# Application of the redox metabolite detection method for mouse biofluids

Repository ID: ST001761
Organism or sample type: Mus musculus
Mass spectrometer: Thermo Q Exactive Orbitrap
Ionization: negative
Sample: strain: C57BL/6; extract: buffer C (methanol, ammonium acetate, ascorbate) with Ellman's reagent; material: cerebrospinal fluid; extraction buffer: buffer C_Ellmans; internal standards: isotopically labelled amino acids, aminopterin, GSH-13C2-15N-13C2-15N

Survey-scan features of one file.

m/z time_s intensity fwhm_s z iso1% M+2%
192.973 434 4.2e4 17 - - -
145.123 436 4.8e4 69 - - -
90.028 436 3.6e4 36 - - -
232.007 437 6.7e4 17 - - -
138.002 437 5.4e4 69 - - -
197.995 437 5.3e4 35 - - -
198.954 437 4.6e4 42 - - -
422.996 437 3.9e4 8 - - -
185.082 437 3.7e4 23 - - -
87.009 439 5.7e5 18 - - -
145.014 439 3.8e5 6 1 7 -
185.112 439 1.1e5 114 - - -
218.036 439 1.0e5 15 - - -
322.998 439 7.4e4 15 1 26 -
304.036 439 5.6e4 14 - - -
208.993 439 4.6e4 18 - - -
103.999 439 4.5e4 62 - - -
291.008 439 4.3e4 21 - - -
86.000 439 3.5e4 20 - - -
578.931 440 6.7e4 16 - - -
219.032 440 3.8e5 15 1 9 -
305.032 440 1.9e5 19 - - -
106.023 440 1.5e5 20 - - -
134.047 440 3.7e4 14 - - -
135.030 442 4.2e5 17 - - -
261.150 443 9.3e4 78 - - -
155.046 443 3.9e4 18 - - -
107.024 443 3.6e4 17 - - -
252.994 443 3.6e4 15 - - -
332.062 444 5.1e4 6 - - -
215.067 445 2.7e5 18 - - -
297.047 445 1.9e5 50 - - -
120.070 445 1.8e5 17 - - -
213.186 445 5.6e4 54 - - -
323.043 445 5.1e4 19 - - -
152.035 445 4.8e4 48 - - -
182.964 445 4.5e4 27 - - -
116.080 445 3.7e4 26 - - -
93.019 445 3.7e4 9 - - -
109.041 445 3.6e4 21 - - -
365.974 446 4.9e4 12 - - -
279.036 446 4.6e4 14 - - -
151.061 448 1.2e5 18 - - -
155.108 448 5.3e4 72 - - -
149.046 448 4.6e4 17 - - -
130.999 448 4.1e4 27 - - -
122.968 448 3.9e4 27 - - -
107.050 448 3.7e4 42 - - -
275.002 449 4.8e5 20 1 15 4
180.067 449 2.8e5 20 - - -
223.028 449 8.9e4 51 - - -
205.160 449 8.5e4 98 - - -
233.030 449 5.1e4 19 - - -
117.056 449 3.9e4 24 - - -
137.024 449 3.6e4 26 - - -
191.989 449 3.6e4 11 - - -
135.030 451 5.3e5 8 - - -
790.942 451 4.8e5 6 1 35 -
101.024 451 3.8e5 32 1 6 -
190.094 451 3.7e5 18 - - -
259.985 451 1.8e5 4 - - -
364.991 451 1.5e5 3 - - -
189.052 451 8.2e4 35 - - -
260.993 451 7.4e4 4 - - -
276.987 451 7.2e4 3 - - -
197.996 451 5.4e4 14 - - -
321.985 451 5.2e4 3 - - -
170.028 451 4.3e4 62 - - -
330.047 452 4.0e5 21 1 12 -
341.975 452 1.8e5 18 1 13 -
408.059 452 9.3e4 24 - - -
390.982 452 5.5e4 23 - - -
133.087 452 6.3e4 50 - - -
349.014 452 5.0e4 18 - - -
197.979 452 5.0e4 15 - - -
419.068 452 3.7e4 3 - - -
382.063 454 1.5e5 20 1 15 -
92.022 454 5.6e4 105 - - -
381.031 454 5.6e4 30 - - -
150.002 454 3.9e4 35 - - -
93.001 455 4.0e4 72 - - -
138.986 457 5.2e5 6 - - -
426.937 457 4.2e5 3 - - -
229.986 457 3.6e5 3 - - -
260.993 457 1.7e5 3 1 21 -
416.947 457 1.5e5 3 - - -
321.985 457 9.3e4 5 - - -
276.987 457 8.4e4 3 - - -
362.993 457 7.9e4 3 - - -
124.994 457 6.4e4 15 - - -
275.980 457 5.9e4 3 - - -
587.995 457 5.1e4 5 - - -
153.992 457 5.1e4 9 - - -
381.970 457 5.0e4 4 - - -
531.942 457 4.9e4 5 - - -
303.975 457 4.5e4 3 - - -
149.010 457 4.5e4 20 - - -
184.961 457 4.4e4 6 - - -
343.968 457 4.4e4 5 - - -
168.984 457 3.9e4 8 - - -
403.061 458 3.5e5 18 1 15 -
80.917 458 3.1e5 6 - - -
130.022 458 1.4e5 6 1 18 21
404.045 458 1.3e5 24 - - -
422.056 458 5.5e4 23 - - -
339.835 458 5.4e4 14 - - -
192.040 458 4.0e4 32 - - -
617.072 458 3.9e4 24 - - -
294.009 458 3.7e4 23 - - -
151.997 460 1.8e5 23 - - -
364.053 460 8.8e4 26 - - -
341.833 460 7.9e4 12 - - -
616.088 460 7.2e4 18 - - -
252.935 460 7.2e4 18 - - -
372.971 460 7.0e4 27 - - -
305.001 460 5.4e4 19 - - -
303.036 460 5.3e4 23 - - -
210.034 460 5.1e4 72 - - -
197.978 460 4.7e4 8 - - -
381.079 460 4.2e4 16 - - -
275.088 460 3.8e4 9 - - -
126.020 461 3.9e4 41 - - -
198.986 461 3.7e4 18 - - -
181.992 463 1.4e5 51 - - -
271.960 463 1.1e5 12 - - -
90.971 463 8.4e4 87 - - -
86.025 463 8.1e4 35 - - -
342.045 463 7.7e4 27 - - -
386.035 463 7.1e4 23 - - -
254.933 463 6.4e4 15 - - -
119.050 463 4.5e4 62 - - -
426.070 464 3.6e4 5 - - -
790.942 464 7.1e5 6 1 44 28
426.937 464 5.4e5 4 1 16 11
80.917 464 4.2e5 20 - - -
78.919 464 3.7e5 21 - - -
229.987 464 2.5e5 4 - - -
260.993 464 1.7e5 4 1 9 -
364.991 464 1.7e5 3 - - -
332.063 464 1.3e5 3 - - -
350.976 464 1.3e5 4 - - -
269.962 464 1.2e5 12 - - -
416.947 464 1.2e5 4 1 18 -
586.993 464 1.2e5 3 1 35 -
362.994 464 1.1e5 4 - - -
142.917 464 1.0e5 14 - - -
276.988 464 9.6e4 3 - - -
390.049 464 8.5e4 27 - - -
275.013 464 8.0e4 4 - - -
321.985 464 7.4e4 3 - - -
184.961 464 6.7e4 12 - - -
140.919 464 6.7e4 18 - - -
116.983 464 6.6e4 33 - - -
275.979 464 6.6e4 3 - - -
273.976 464 5.8e4 3 - - -
295.885 464 5.4e4 8 - - -
390.037 464 5.4e4 24 - - -
302.052 464 5.2e4 5 - - -
297.883 464 5.1e4 5 - - -
197.996 464 5.1e4 11 - - -
531.943 464 4.9e4 6 - - -
155.108 464 4.8e4 29 - - -
123.902 464 4.7e4 9 - - -
625.952 464 4.5e4 5 - - -
287.973 464 4.5e4 24 - - -
287.052 464 4.4e4 20 - - -
261.980 464 4.3e4 5 - - -
277.996 464 4.1e4 5 - - -
289.970 464 4.0e4 21 - - -
584.977 464 3.9e4 5 - - -
325.998 464 3.8e4 5 - - -
91.040 464 3.7e4 11 - - -
114.020 464 3.7e4 20 - - -
116.960 464 3.6e4 11 - - -
398.957 464 3.6e4 5 - - -
222.765 466 5.0e4 8 - - -
274.948 466 3.6e4 21 - - -
258.025 466 3.6e4 12 - - -
185.082 466 3.5e4 11 - - -
134.047 466 3.5e4 9 - - -
191.039 469 2.1e5 36 - - -
273.947 469 1.2e5 24 - - -
376.050 469 4.9e4 8 - - -
169.087 469 4.5e4 33 - - -
290.954 469 4.5e4 26 - - -
182.964 469 3.9e4 20 - - -
178.815 469 3.8e4 9 - - -
229.987 470 7.4e5 3 - - -
426.937 470 7.3e5 3 1 15 11
260.993 470 5.9e5 3 - - -
350.975 470 3.9e5 3 - - -
303.974 470 2.8e5 3 - - -
275.979 470 2.8e5 3 - - -
276.988 470 2.1e5 3 - - -
409.043 470 1.9e5 3 - - -
586.993 470 1.5e5 4 - - -
458.910 470 1.5e5 3 - - -
362.994 470 1.4e5 3 - - -
416.947 470 1.3e5 3 - - -
275.013 470 1.2e5 3 - - -
